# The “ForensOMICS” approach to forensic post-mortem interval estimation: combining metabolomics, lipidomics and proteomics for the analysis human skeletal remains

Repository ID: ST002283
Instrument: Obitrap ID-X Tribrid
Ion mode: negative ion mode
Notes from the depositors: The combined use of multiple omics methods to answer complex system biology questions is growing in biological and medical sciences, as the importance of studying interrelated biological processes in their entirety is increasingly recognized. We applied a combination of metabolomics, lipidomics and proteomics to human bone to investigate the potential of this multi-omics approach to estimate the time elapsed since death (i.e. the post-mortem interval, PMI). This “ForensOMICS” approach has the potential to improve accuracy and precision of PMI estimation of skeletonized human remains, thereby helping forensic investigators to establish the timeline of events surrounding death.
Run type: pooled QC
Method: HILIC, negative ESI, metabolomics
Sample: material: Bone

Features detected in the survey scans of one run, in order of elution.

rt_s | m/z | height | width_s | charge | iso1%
254 | 842.205 | 4.7e4 | 6 | 1 | 75
254 | 917.171 | 1.1e5 | 5 | 1 | 86
254 | 495.367 | 6.5e4 | 5 | 1 | 27
254 | 1061.630 | 6.1e4 | 7 | 1 | 80
255 | 1003.836 | 7.9e4 | 6 | 1 | 61
255 | 641.461 | 6.7e4 | 11 | 1 | 42
256 | 781.565 | 5.2e4 | 3 | - | -
257 | 776.552 | 2.1e5 | 6 | 1 | 40
257 | 691.534 | 1.4e5 | 8 | 1 | 47
257 | 1029.852 | 5.4e4 | 4 | 1 | 63
258 | 793.580 | 1.4e5 | 23 | - | -
258 | 564.342 | 9.3e4 | 5 | 1 | 39
258 | 849.523 | 5.2e4 | 6 | 1 | 42
259 | 778.589 | 1.8e5 | 33 | - | -
259 | 802.567 | 1.5e5 | 7 | 1 | 43
259 | 588.464 | 1.1e5 | 6 | 1 | 37
259 | 794.584 | 8.7e4 | 19 | - | -
259 | 766.565 | 7.9e4 | 5 | - | -
259 | 717.515 | 6.1e4 | 6 | - | -
261 | 807.585 | 4.8e4 | 7 | 1 | 61
261 | 765.562 | 2.4e5 | 7 | - | -
261 | 879.537 | 1.4e5 | 9 | 1 | 25
261 | 489.430 | 1.0e5 | 6 | 1 | 39
261 | 684.467 | 8.9e4 | 20 | - | -
261 | 717.550 | 7.6e4 | 7 | - | -
262 | 819.596 | 1.8e5 | 16 | 1 | 52
262 | 781.550 | 1.7e5 | 7 | 1 | 28
262 | 458.878 | 6.5e4 | 91 | - | -
263 | 667.477 | 2.0e5 | 13 | 1 | 43
264 | 625.466 | 5.6e4 | 15 | - | -
265 | 507.367 | 1.4e5 | 6 | 1 | 40
265 | 1025.605 | 4.6e4 | 5 | 1 | 53
265 | 459.325 | 1.1e5 | 7 | 1 | 35
265 | 781.451 | 5.3e4 | 10 | 1 | 51
265 | 761.554 | 4.8e4 | 9 | 1 | 64
265 | 495.415 | 4.6e4 | 8 | - | -
266 | 650.534 | 8.6e4 | 10 | 1 | 49
267 | 669.492 | 1.3e5 | 14 | - | -
267 | 596.495 | 7.3e4 | 18 | - | -
267 | 789.582 | 4.9e4 | 30 | - | -
